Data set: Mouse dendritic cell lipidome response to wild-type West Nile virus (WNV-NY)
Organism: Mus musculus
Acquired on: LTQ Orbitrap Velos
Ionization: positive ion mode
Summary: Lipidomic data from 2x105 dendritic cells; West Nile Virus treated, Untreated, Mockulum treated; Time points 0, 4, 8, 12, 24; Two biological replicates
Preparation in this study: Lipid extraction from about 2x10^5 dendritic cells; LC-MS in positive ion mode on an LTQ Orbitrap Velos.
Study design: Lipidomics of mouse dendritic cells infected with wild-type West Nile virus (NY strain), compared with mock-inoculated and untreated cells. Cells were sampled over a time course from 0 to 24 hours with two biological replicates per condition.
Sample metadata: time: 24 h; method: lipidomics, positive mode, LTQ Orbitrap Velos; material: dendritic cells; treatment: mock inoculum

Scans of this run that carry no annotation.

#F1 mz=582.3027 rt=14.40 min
	165.033;0.052
	195.044;0.292
	283.112;0.023
	313.124;0.060
	369.054;0.070
	369.187;0.096
	425.117;1.000
	481.180;0.962

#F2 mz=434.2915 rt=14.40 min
	279.206;0.225
	321.063;0.330
	322.020;0.218
	323.023;0.306
	371.310;0.365
	377.042;0.357
	378.109;1.000
	389.319;0.295
	416.427;0.288
	434.292;0.393

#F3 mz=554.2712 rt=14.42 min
	452.067;0.300
	453.213;1.000
	481.205;0.193
	491.387;0.105
	496.522;0.133
	498.742;0.549
	509.391;0.186
	536.394;0.326
	537.384;0.374
	545.334;0.083

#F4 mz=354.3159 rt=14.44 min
	103.071;0.382
	175.077;0.220
	192.175;0.056
	266.966;0.066
	296.211;0.083
	309.240;0.050
	318.169;1.000
	336.187;0.221
	337.285;0.185
	345.074;0.037

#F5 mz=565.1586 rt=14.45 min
	116.978;0.095
	281.329;0.178
	282.300;0.045
	299.312;0.079
	309.271;0.231
	310.347;0.059
	327.360;0.078
	509.102;1.000
	547.696;0.098
	548.453;0.031

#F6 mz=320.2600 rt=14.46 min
	88.983;0.063
	151.125;0.220
	152.095;0.068
	197.241;0.044
	255.055;0.036
	264.248;0.036
	275.271;0.039
	302.229;0.341
	303.261;0.285
	320.257;1.000

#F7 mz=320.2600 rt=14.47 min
	133.057;0.149
	134.027;0.133
	151.146;0.676
	152.100;0.195
	257.190;0.114
	258.322;0.246
	274.292;0.114
	275.262;0.123
	302.275;1.000
	303.291;0.598

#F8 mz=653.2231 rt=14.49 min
	184.083;0.201
	375.146;0.095
	592.954;0.183
	597.287;0.296
	608.385;0.082
	634.505;0.388
	635.432;1.000
	636.397;0.504
	643.892;0.115
	645.122;0.226

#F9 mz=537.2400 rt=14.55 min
	253.224;0.039
	281.178;0.335
	282.059;0.189
	299.190;0.084
	481.197;0.041
	504.072;0.322
	506.312;0.110
	507.287;0.041
	520.025;1.000
	521.246;0.089

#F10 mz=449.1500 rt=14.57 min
	147.118;0.023
	260.995;0.183
	337.027;0.256
	393.091;1.000
	449.154;0.610

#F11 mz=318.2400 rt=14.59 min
	232.275;0.056
	258.310;0.046
	261.856;0.034
	272.258;0.040
	282.245;0.031
	283.332;0.182
	300.273;0.345
	301.273;0.735
	302.335;0.252
	318.239;1.000

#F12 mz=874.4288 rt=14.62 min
	245.173;0.101
	263.273;0.096
	280.188;0.585
	508.986;0.043
	539.092;0.409
	565.251;0.152
	595.150;1.000
	856.530;0.046

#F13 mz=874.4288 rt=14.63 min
	245.152;0.073
	263.168;0.116
	280.210;0.566
	426.320;0.037
	509.068;0.033
	539.137;0.466
	565.215;0.166
	595.143;1.000
	839.508;0.029
	857.645;0.039

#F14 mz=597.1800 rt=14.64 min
	117.011;0.112
	118.015;0.025
	147.118;0.043
	395.092;0.015
	407.009;0.099
	408.014;0.146
	409.015;0.256
	541.112;0.020
	567.162;0.014
	597.175;1.000

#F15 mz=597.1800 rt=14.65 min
	406.985;0.047
	408.031;0.056
	409.038;0.057
	511.140;0.044
	539.421;0.031
	540.237;0.268
	541.151;1.000
	541.864;0.034
	567.202;0.255
	597.173;0.107

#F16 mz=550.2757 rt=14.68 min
	337.027;0.039
	393.091;0.619
	449.154;1.000
	550.277;0.057

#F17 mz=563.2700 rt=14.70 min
	195.080;0.103
	313.123;0.113
	331.137;0.125
	369.187;1.000
	387.198;0.130
	433.196;0.119
	434.199;0.223
	507.200;0.307
	517.773;0.068
	518.259;0.154

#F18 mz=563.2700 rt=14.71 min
	331.168;0.142
	369.215;0.357
	387.207;0.220
	465.165;0.117
	507.217;1.000
	517.545;0.116
	518.378;0.755
	527.595;0.147
	545.460;0.595
	546.401;0.154

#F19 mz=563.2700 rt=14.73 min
	331.070;0.132
	369.259;0.514
	387.241;0.177
	434.278;0.093
	507.151;0.812
	518.226;1.000
	527.472;0.095
	545.407;0.463
	546.369;0.135
	554.838;0.091

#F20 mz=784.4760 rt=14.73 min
	133.087;0.072
	135.147;0.065
	184.075;0.524
	246.060;0.059
	271.092;0.075
	368.232;1.000
	465.352;0.064
	520.679;0.071
	726.316;0.067
	766.369;0.113

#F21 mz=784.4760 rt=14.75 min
	184.010;0.102
	368.174;0.850
	449.198;0.215
	487.169;0.131
	504.272;0.082
	511.530;0.158
	724.470;0.090
	728.419;1.000
	766.364;0.519
	767.535;0.622

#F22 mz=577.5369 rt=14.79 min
	280.296;0.154
	296.218;0.183
	297.265;0.188
	514.410;0.118
	518.575;0.150
	519.372;0.225
	532.413;0.142
	559.489;1.000
	560.479;0.551
	564.678;0.123

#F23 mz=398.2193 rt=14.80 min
	150.140;0.043
	164.065;0.109
	165.075;0.240
	166.169;0.062
	192.056;0.077
	194.084;0.207
	210.107;0.920
	236.101;0.153
	282.108;1.000
	380.372;0.055

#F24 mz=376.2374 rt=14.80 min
	91.055;0.141
	117.011;1.000
	147.022;0.462
	147.058;0.201
	165.033;0.173
	175.018;0.221
	180.159;0.104
	245.001;0.267
	297.128;0.589
	321.032;0.472

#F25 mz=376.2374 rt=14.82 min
	297.116;0.187
	313.284;0.261
	316.189;0.154
	320.113;0.120
	320.950;0.439
	331.179;0.329
	341.165;0.094
	344.233;0.092
	358.177;0.422
	359.267;1.000

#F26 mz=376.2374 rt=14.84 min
	209.119;0.177
	297.247;0.140
	313.350;0.152
	320.944;0.532
	331.244;0.464
	341.167;0.125
	344.426;0.101
	347.168;0.104
	358.265;0.577
	359.235;1.000

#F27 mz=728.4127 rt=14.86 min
	245.220;0.091
	263.266;0.148
	280.185;1.000
	393.111;0.258
	448.281;0.103
	449.255;0.637
	693.640;0.119
	709.953;0.073
	710.660;0.150
	711.585;0.125

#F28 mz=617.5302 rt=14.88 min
	320.285;0.968
	460.325;0.174
	581.563;0.237
	592.658;0.158
	598.813;0.226
	599.509;0.502
	600.438;1.000
	601.396;0.220
	605.664;0.187
	606.377;0.225

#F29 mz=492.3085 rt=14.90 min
	184.127;0.024
	194.991;1.000
	282.288;0.045
	429.401;0.021
	447.283;0.103
	457.401;0.045
	460.183;0.029
	474.309;0.222
	475.392;0.142
	483.799;0.099

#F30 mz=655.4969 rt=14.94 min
	320.318;0.283
	358.294;0.339
	451.539;1.000
	539.349;0.504
	595.215;0.428
	599.307;0.291
	622.963;0.261
	637.295;0.496
	638.354;0.978
	646.722;0.267

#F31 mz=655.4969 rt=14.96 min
	320.356;0.482
	358.224;0.469
	450.879;0.285
	451.490;0.734
	467.532;0.274
	539.358;0.310
	595.227;0.646
	599.395;0.438
	637.277;0.631
	638.362;1.000

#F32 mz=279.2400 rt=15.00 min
	121.133;0.057
	149.167;0.063
	161.185;0.069
	163.046;0.051
	189.112;0.047
	210.127;0.050
	221.214;0.142
	245.221;0.687
	263.189;1.000
	263.952;0.054

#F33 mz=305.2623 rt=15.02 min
	89.119;0.083
	133.059;0.104
	151.011;0.591
	179.095;0.199
	269.227;0.159
	273.225;0.080
	277.178;0.141
	286.223;0.070
	287.202;1.000
	288.169;0.370

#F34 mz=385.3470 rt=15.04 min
	280.193;1.000
	280.826;0.054
	296.301;0.067
	313.306;0.047
	325.284;0.044
	329.236;0.078
	340.376;0.047
	353.076;0.064
	367.267;0.399
	368.329;0.067

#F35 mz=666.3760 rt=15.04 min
	215.145;0.020
	223.054;0.037
	271.209;0.065
	279.117;0.082
	335.180;0.093
	433.160;0.034
	453.129;0.064
	509.190;0.399
	565.254;0.183
	621.317;1.000

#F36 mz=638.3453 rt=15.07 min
	268.040;0.355
	286.050;0.170
	337.028;0.242
	338.033;0.100
	393.088;0.319
	394.094;0.311
	525.190;0.163
	526.190;0.585
	581.248;0.147
	582.252;1.000

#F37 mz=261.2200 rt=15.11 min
	135.025;0.094
	149.177;0.110
	161.098;0.075
	163.090;0.161
	173.163;0.066
	177.150;0.096
	219.173;0.063
	233.229;0.077
	243.128;1.000
	243.769;0.071

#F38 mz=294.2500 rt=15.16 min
	137.054;0.024
	170.088;0.239
	210.160;0.103
	224.143;0.044
	231.206;0.095
	238.143;0.045
	241.185;0.052
	259.205;0.197
	276.227;0.604
	277.191;1.000

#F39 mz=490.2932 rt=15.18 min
	117.004;0.045
	195.018;1.000
	284.004;0.214
	417.198;0.104
	427.444;0.047
	434.221;0.080
	445.260;0.134
	455.240;0.088
	472.330;0.124
	473.380;0.197

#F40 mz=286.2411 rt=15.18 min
	104.072;0.043
	155.145;0.021
	223.208;0.030
	226.256;0.102
	244.266;1.000
	251.204;0.066
	268.267;0.125
	269.214;0.023

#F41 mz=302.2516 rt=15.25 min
	239.237;0.201
	240.244;1.000
	246.213;0.180
	255.188;0.188
	256.198;0.371
	260.103;0.150
	274.065;0.196
	283.194;0.445
	284.200;0.799
	285.160;0.740

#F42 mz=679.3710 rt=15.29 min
	520.283;0.172
	593.657;0.263
	619.302;0.327
	623.445;0.234
	635.218;0.213
	643.544;0.222
	651.569;0.198
	661.380;0.749
	662.467;1.000
	670.619;0.480

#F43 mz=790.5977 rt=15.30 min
	99.082;0.088
	115.077;0.296
	117.092;1.000
	157.124;0.122
	175.134;0.325
	184.075;0.301
	185.077;0.060
	233.177;0.115
	491.996;0.051
	730.353;0.053

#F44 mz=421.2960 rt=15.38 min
	109.117;0.106
	125.085;0.070
	135.152;0.077
	155.056;0.267
	171.177;0.054
	172.098;1.000
	187.986;0.164
	276.105;0.340
	305.232;0.071
	376.146;0.577

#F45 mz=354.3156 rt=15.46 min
	103.106;0.623
	175.072;0.271
	211.238;0.130
	266.876;0.303
	300.081;0.102
	318.275;1.000
	319.212;0.217
	331.272;0.100
	336.278;0.454
	337.207;0.656

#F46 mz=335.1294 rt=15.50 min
	148.958;0.406
	205.033;0.567
	223.139;0.459
	243.266;0.151
	279.122;0.408
	299.219;0.107
	303.195;0.129
	307.308;0.102
	317.158;1.000
	318.299;0.208

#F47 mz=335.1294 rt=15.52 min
	148.964;0.262
	205.106;0.477
	223.014;0.431
	261.208;0.124
	271.242;0.148
	279.107;0.452
	299.337;0.216
	303.200;0.147
	317.228;1.000
	318.177;0.173

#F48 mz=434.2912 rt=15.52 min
	98.985;1.000
	163.150;0.054
	183.044;0.157
	201.129;0.050
	210.952;0.142
	212.949;0.055
	229.005;0.181
	247.004;0.077
	379.100;0.059
	389.215;0.051

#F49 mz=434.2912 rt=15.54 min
	228.950;0.501
	320.926;0.318
	322.862;0.737
	324.930;0.225
	375.338;0.189
	379.131;0.628
	389.249;0.727
	391.202;0.229
	417.329;1.000
	418.396;0.234

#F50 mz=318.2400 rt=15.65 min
	113.137;0.021
	133.065;0.031
	218.213;0.039
	244.096;0.034
	258.218;0.059
	260.178;0.025
	272.220;0.076
	286.256;0.173
	300.318;0.178
	302.254;1.000

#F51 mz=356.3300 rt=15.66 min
	268.076;0.076
	284.181;0.093
	293.242;0.073
	296.281;0.075
	297.271;0.116
	311.235;1.000
	318.221;0.097
	321.251;0.060
	338.220;0.339
	339.245;0.197

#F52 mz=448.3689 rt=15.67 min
	313.164;0.026
	385.281;1.000
	393.105;0.161
	403.275;0.820
	430.523;0.032
	431.374;0.107

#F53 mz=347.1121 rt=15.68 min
	101.061;0.046
	108.046;0.049
	133.066;0.038
	181.028;0.026
	190.995;1.000
	197.005;0.270
	243.026;0.049
	247.058;0.124
	291.048;0.153
	347.111;0.223

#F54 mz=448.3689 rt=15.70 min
	313.323;0.026
	385.312;1.000
	392.131;0.020
	393.126;0.206
	401.994;0.026
	403.292;0.881
	404.195;0.021
	430.202;0.049
	431.310;0.144
	432.211;0.026

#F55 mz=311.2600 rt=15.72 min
	203.163;0.043
	221.180;0.142
	239.177;1.000
	257.180;0.113
	265.226;0.029
	275.272;0.030
	293.230;0.309

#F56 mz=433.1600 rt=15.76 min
	215.101;0.130
	222.995;0.118
	244.974;0.144
	279.092;0.351
	321.011;0.446
	335.171;0.095
	377.096;1.000
	387.264;0.080
	415.281;0.119
	416.303;0.167

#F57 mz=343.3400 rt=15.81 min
	125.098;0.295
	135.083;0.453
	153.094;0.310
	210.942;0.242
	273.161;0.563
	287.029;0.383
	326.236;1.000

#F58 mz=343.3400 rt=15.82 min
	170.104;0.038
	243.074;0.042
	273.124;0.066
	280.202;1.000
	297.271;0.044
	298.317;0.188
	311.217;0.045
	312.951;0.055
	325.217;0.138
	326.191;0.332

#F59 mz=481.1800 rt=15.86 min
	113.001;0.023
	165.033;0.080
	181.028;0.035
	195.044;0.456
	283.113;0.032
	313.124;0.090
	369.054;0.099
	369.187;0.101
	425.117;1.000
	481.180;0.380

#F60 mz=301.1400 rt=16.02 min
	217.147;0.072
	227.219;0.137
	229.117;0.114
	240.246;0.444
	245.150;0.538
	255.233;0.396
	265.142;0.088
	273.178;0.108
	283.223;1.000
	284.225;0.187

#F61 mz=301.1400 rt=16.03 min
	173.153;0.124
	227.207;0.158
	240.251;0.622
	245.037;0.850
	255.242;0.483
	265.233;0.116
	269.061;0.135
	273.112;0.092
	283.186;1.000
	284.151;0.199

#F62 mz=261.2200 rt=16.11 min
	135.087;0.121
	149.108;0.115
	153.092;0.108
	161.100;0.073
	163.086;0.227
	173.187;0.071
	177.185;0.104
	187.145;0.067
	233.216;0.115
	243.196;1.000

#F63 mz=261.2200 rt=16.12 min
	135.067;0.099
	149.088;0.122
	153.104;0.116
	161.168;0.080
	163.142;0.248
	173.107;0.063
	177.149;0.088
	187.202;0.087
	233.232;0.090
	243.186;1.000

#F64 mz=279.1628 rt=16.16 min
	123.116;0.057
	148.917;0.634
	165.177;0.055
	204.971;1.000
	209.178;0.053
	223.076;0.120
	243.146;0.191
	244.162;0.081
	261.191;0.594
	262.217;0.158

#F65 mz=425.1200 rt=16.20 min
	113.001;0.090
	165.033;0.225
	175.017;0.080
	195.044;1.000
	227.049;0.059
	283.112;0.072
	313.123;0.445
	353.232;0.069
	369.054;0.134
	425.117;0.554

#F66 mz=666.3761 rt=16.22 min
	215.145;0.024
	223.054;0.042
	271.209;0.078
	279.117;0.087
	335.181;0.103
	433.158;0.049
	453.128;0.079
	509.191;0.400
	565.254;0.163
	621.317;1.000

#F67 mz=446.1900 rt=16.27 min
	241.156;0.125
	271.183;0.024
	297.125;0.025
	335.172;0.122
	353.195;0.081
	361.102;0.133
	390.134;0.032
	417.154;1.000
	429.294;0.025
	430.113;0.020

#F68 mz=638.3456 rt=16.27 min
	268.040;0.116
	286.051;0.065
	338.031;0.027
	393.090;0.071
	394.093;0.076
	447.176;0.051
	525.184;0.086
	526.189;0.256
	581.247;0.118
	582.252;1.000

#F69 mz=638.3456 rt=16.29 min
	432.053;0.086
	447.193;0.082
	526.374;0.038
	551.432;0.033
	581.310;0.135
	582.271;1.000
	583.336;0.078
	593.621;0.041
	606.326;0.026
	621.273;0.419

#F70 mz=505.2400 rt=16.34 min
	108.046;0.070
	217.101;0.309
	218.105;0.261
	219.106;0.096
	354.195;0.066
	355.198;0.085
	369.187;0.135
	448.178;0.214
	449.182;0.434
	505.246;1.000

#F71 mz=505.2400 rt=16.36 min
	217.086;0.036
	218.164;0.042
	354.198;0.041
	369.252;0.060
	447.316;0.057
	448.257;0.291
	449.179;1.000
	450.290;0.042
	487.395;0.172
	488.272;0.097

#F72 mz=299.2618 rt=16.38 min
	211.108;0.040
	226.188;0.035
	239.263;0.043
	243.188;0.036
	253.097;0.072
	255.281;0.047
	263.294;0.102
	264.260;0.242
	281.201;1.000
	282.236;0.945

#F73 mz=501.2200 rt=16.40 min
	117.011;0.014
	313.064;0.033
	321.033;0.017
	347.084;0.013
	371.145;0.032
	377.096;0.112
	427.209;0.019
	433.159;0.041
	445.159;0.623
	501.225;1.000

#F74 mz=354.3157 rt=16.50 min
	103.073;0.907
	175.107;0.626
	267.035;0.520
	280.303;0.238
	295.263;0.143
	309.235;0.341
	318.357;0.177
	322.369;0.195
	336.266;1.000
	337.363;0.663

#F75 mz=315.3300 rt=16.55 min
	142.161;0.086
	143.164;0.109
	144.167;0.033
	172.171;0.046
	173.175;0.096
	174.178;0.045
	315.331;1.000

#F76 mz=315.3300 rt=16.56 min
	142.144;0.865
	143.121;1.000
	144.070;0.301
	173.108;0.946
	174.206;0.584
	185.156;0.039
	187.163;0.079
	203.241;0.066
	269.258;0.050
	297.229;0.225

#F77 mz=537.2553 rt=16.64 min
	281.180;0.355
	282.074;0.175
	299.284;0.089
	449.264;0.049
	481.215;0.113
	504.091;0.322
	505.220;0.057
	519.899;1.000
	520.572;0.063
	521.318;0.158

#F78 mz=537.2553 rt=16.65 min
	281.153;0.303
	282.098;0.174
	299.290;0.075
	309.305;0.080
	479.243;0.120
	481.337;0.093
	504.105;0.325
	505.207;0.086
	519.937;1.000
	521.106;0.134

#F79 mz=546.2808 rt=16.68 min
	417.201;0.106
	483.464;0.026
	501.219;1.000
	502.219;0.024
	511.348;0.205
	528.445;0.068
	529.391;0.737

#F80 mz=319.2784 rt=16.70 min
	151.142;0.431
	257.184;0.227
	263.115;0.240
	273.138;0.238
	274.229;0.210
	277.237;0.131
	283.056;0.255
	291.362;0.331
	301.152;1.000
	302.331;0.480

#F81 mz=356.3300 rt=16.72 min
	256.145;0.197
	267.955;0.148
	269.119;0.138
	300.309;0.147
	311.199;1.000
	313.174;0.243
	314.284;0.124
	324.248;0.120
	338.243;0.558
	339.235;0.772

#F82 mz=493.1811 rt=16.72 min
	147.119;0.070
	181.028;0.059
	189.166;0.025
	260.995;0.615
	305.022;0.029
	337.027;0.183
	369.187;0.317
	393.091;0.567
	449.154;1.000
	493.181;0.330

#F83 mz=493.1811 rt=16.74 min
	337.019;0.025
	369.223;1.000
	393.080;0.857
	437.114;0.250
	449.123;0.575
	475.183;0.023

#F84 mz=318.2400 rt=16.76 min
	194.148;0.278
	199.163;0.151
	204.116;0.101
	218.107;0.309
	262.139;0.594
	272.161;0.132
	283.165;0.165
	300.263;0.799
	301.233;0.965
	302.337;1.000

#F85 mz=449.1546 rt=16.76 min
	117.011;0.552
	147.022;0.163
	147.118;0.282
	165.033;0.099
	179.049;0.076
	243.021;0.127
	260.995;1.000
	337.027;0.477
	393.091;0.423
	449.155;0.332

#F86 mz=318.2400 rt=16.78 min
	194.048;0.211
	218.145;0.167
	244.170;0.117
	248.027;0.119
	262.097;0.417
	273.133;0.249
	286.159;0.118
	300.152;1.000
	301.176;0.815
	302.278;0.529

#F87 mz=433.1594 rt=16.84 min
	215.087;0.105
	223.005;0.103
	244.974;0.119
	279.049;0.298
	320.969;0.483
	322.960;0.068
	335.225;0.103
	377.087;1.000
	415.315;0.089
	416.292;0.068

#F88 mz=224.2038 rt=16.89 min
	109.045;0.077
	139.118;0.114
	149.082;0.135
	150.077;0.417
	178.096;0.375
	182.824;0.144
	189.156;0.244
	207.178;1.000
	208.014;0.464
	210.128;0.078

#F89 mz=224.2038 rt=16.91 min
	103.065;0.121
	140.090;0.091
	149.929;0.226
	168.110;0.091
	178.098;0.185
	189.097;0.081
	197.204;0.164
	206.232;1.000
	207.208;0.601
	208.028;0.510

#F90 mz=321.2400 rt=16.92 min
	233.178;0.145
	247.217;0.104
	265.194;0.119
	275.268;0.135
	279.173;0.092
	285.168;0.124
	289.244;0.086
	303.173;1.000
	304.178;0.299
	321.244;0.425

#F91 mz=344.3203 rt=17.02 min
	98.127;0.393
	114.913;0.366
	132.088;0.388
	156.140;0.507
	156.813;0.364
	174.150;1.000

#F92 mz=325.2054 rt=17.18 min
	95.087;0.021
	109.102;0.035
	121.102;0.020
	135.118;0.020
	209.119;0.330
	217.197;0.046
	237.115;1.000
	251.131;0.031
	269.141;0.239
	293.178;0.064

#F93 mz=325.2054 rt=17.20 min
	235.162;0.037
	237.116;0.133
	253.151;0.043
	269.078;0.712
	280.222;0.032
	289.335;0.034
	293.113;1.000
	297.229;0.040
	307.203;0.212
	308.242;0.027

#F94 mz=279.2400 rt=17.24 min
	137.168;0.067
	149.027;0.188
	167.114;0.150
	195.137;0.071
	205.036;0.293
	223.231;0.097
	233.222;0.222
	243.214;0.379
	261.201;1.000
	262.280;0.120

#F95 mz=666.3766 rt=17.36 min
	215.145;0.030
	223.054;0.030
	271.209;0.072
	279.117;0.096
	335.181;0.110
	433.159;0.058
	453.128;0.083
	509.190;0.430
	565.254;0.140
	621.317;1.000

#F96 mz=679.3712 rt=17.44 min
	352.142;0.269
	382.185;0.159
	516.375;0.169
	589.245;0.208
	621.329;0.224
	623.304;0.498
	635.422;0.268
	661.610;0.504
	662.480;1.000
	669.859;0.148

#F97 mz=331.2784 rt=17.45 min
	252.979;0.299
	259.252;0.187
	271.273;0.191
	275.280;0.201
	295.156;0.243
	300.167;0.172
	313.221;0.879
	314.248;0.518
	315.192;0.239
	331.279;1.000

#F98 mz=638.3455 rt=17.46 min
	117.093;0.066
	337.027;0.292
	338.031;0.179
	393.091;0.288
	394.095;0.260
	469.124;0.098
	525.187;0.191
	526.189;0.523
	581.248;0.103
	582.252;1.000

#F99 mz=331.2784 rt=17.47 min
	191.161;0.161
	253.015;0.415
	255.037;0.232
	259.080;0.217
	271.214;0.187
	275.096;0.276
	299.317;0.190
	313.200;1.000
	314.160;0.727
	315.226;0.451

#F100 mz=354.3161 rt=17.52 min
	103.051;1.000
	175.058;0.796
	266.944;0.279
	274.104;0.175
	296.252;0.155
	309.271;0.159
	318.269;0.162
	319.207;0.130
	336.244;0.932
	337.258;0.799

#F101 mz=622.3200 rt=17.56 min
	147.118;0.288
	148.122;0.070
	239.049;0.087
	245.000;0.277
	321.032;0.112
	377.096;0.180
	378.099;0.077
	433.159;0.997
	434.162;0.487
	622.320;1.000

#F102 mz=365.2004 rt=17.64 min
	155.016;0.098
	291.181;0.089
	293.360;0.179
	305.242;0.109
	319.314;0.277
	320.380;0.102
	329.332;0.113
	333.218;0.114
	347.256;1.000
	348.233;0.141

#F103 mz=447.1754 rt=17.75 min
	177.035;0.260
	215.128;0.149
	241.187;0.314
	259.017;0.089
	271.235;0.170
	279.127;0.166
	335.112;0.628
	361.130;0.281
	391.125;1.000
	417.185;0.456

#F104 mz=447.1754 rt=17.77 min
	177.018;0.275
	215.089;0.133
	223.022;0.088
	241.159;0.283
	271.189;0.157
	279.095;0.144
	335.078;0.602
	361.083;0.288
	391.094;1.000
	417.171;0.453

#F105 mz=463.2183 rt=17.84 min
	95.027;0.069
	101.043;0.029
	147.119;0.047
	181.010;0.049
	195.062;0.101
	275.011;0.443
	313.104;0.036
	351.043;0.201
	369.168;0.412
	407.107;1.000

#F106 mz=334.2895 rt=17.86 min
	159.082;0.727
	169.057;0.117
	223.054;1.000
	236.043;0.115
	241.065;0.810
	278.215;0.774
	280.266;0.149
	305.038;0.378
	316.270;0.243
	317.250;0.762

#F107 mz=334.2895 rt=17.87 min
	151.131;0.140
	223.075;0.515
	278.189;0.635
	280.281;0.805
	289.210;0.183
	298.252;0.371
	302.129;0.160
	305.068;0.644
	316.301;1.000
	317.221;0.774

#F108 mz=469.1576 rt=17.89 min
	235.093;0.239
	375.247;0.101
	383.132;0.870
	401.155;0.154
	423.345;0.097
	433.325;0.095
	439.174;0.894
	450.387;0.091
	451.340;0.814
	452.401;1.000

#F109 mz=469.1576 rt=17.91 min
	235.074;0.208
	375.304;0.110
	383.099;0.854
	397.411;0.098
	401.218;0.130
	423.233;0.087
	439.178;0.937
	450.332;0.091
	451.371;0.865
	452.380;1.000

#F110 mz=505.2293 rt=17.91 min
	108.046;1.000
	109.049;0.068
	116.869;0.055
	135.022;0.101
	153.033;0.075
	208.133;0.059
	285.163;0.072
	487.326;0.173
	488.325;0.098
	491.850;0.055

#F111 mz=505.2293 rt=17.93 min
	283.270;0.111
	299.004;0.357
	445.350;0.180
	448.300;0.124
	449.224;0.243
	460.430;0.117
	461.431;0.163
	487.281;1.000
	488.319;0.723
	489.203;0.111

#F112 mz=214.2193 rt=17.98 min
	74.081;0.055
	99.073;0.034
	150.167;0.031
	153.198;0.032
	158.108;1.000
	160.198;0.031
	172.082;0.033
	178.130;0.086
	196.133;0.735
	197.094;0.333

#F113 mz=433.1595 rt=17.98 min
	98.985;0.047
	147.119;0.091
	189.166;0.015
	215.146;0.021
	223.055;0.030
	245.000;0.170
	279.118;0.026
	321.032;0.068
	377.096;0.109
	433.159;1.000

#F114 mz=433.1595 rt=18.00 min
	215.063;0.089
	223.047;0.096
	244.931;0.137
	279.040;0.306
	320.951;0.535
	322.812;0.102
	335.191;0.079
	377.046;1.000
	415.262;0.104
	416.322;0.042

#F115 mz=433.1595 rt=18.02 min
	215.060;0.096
	223.001;0.091
	244.998;0.105
	279.068;0.311
	320.940;0.388
	322.880;0.067
	335.227;0.094
	377.063;1.000
	415.318;0.103
	416.319;0.041

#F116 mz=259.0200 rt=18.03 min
	143.024;0.029
	145.121;0.051
	147.005;0.027
	159.043;0.166
	161.204;0.031
	173.081;0.165
	185.100;0.051
	199.116;0.082
	228.946;0.133
	241.186;1.000

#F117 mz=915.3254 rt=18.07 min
	469.166;1.000
	470.417;0.036
	477.374;0.043
	580.432;0.045
	658.639;0.030
	818.841;0.027
	828.573;0.022
	848.318;0.046
	897.600;0.128
	898.655;0.035

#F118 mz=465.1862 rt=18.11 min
	212.933;0.197
	258.959;1.000
	311.113;0.037
	387.130;0.082
	393.353;0.065
	409.064;0.435
	411.451;0.038
	433.149;0.105
	435.150;0.295
	447.311;0.128
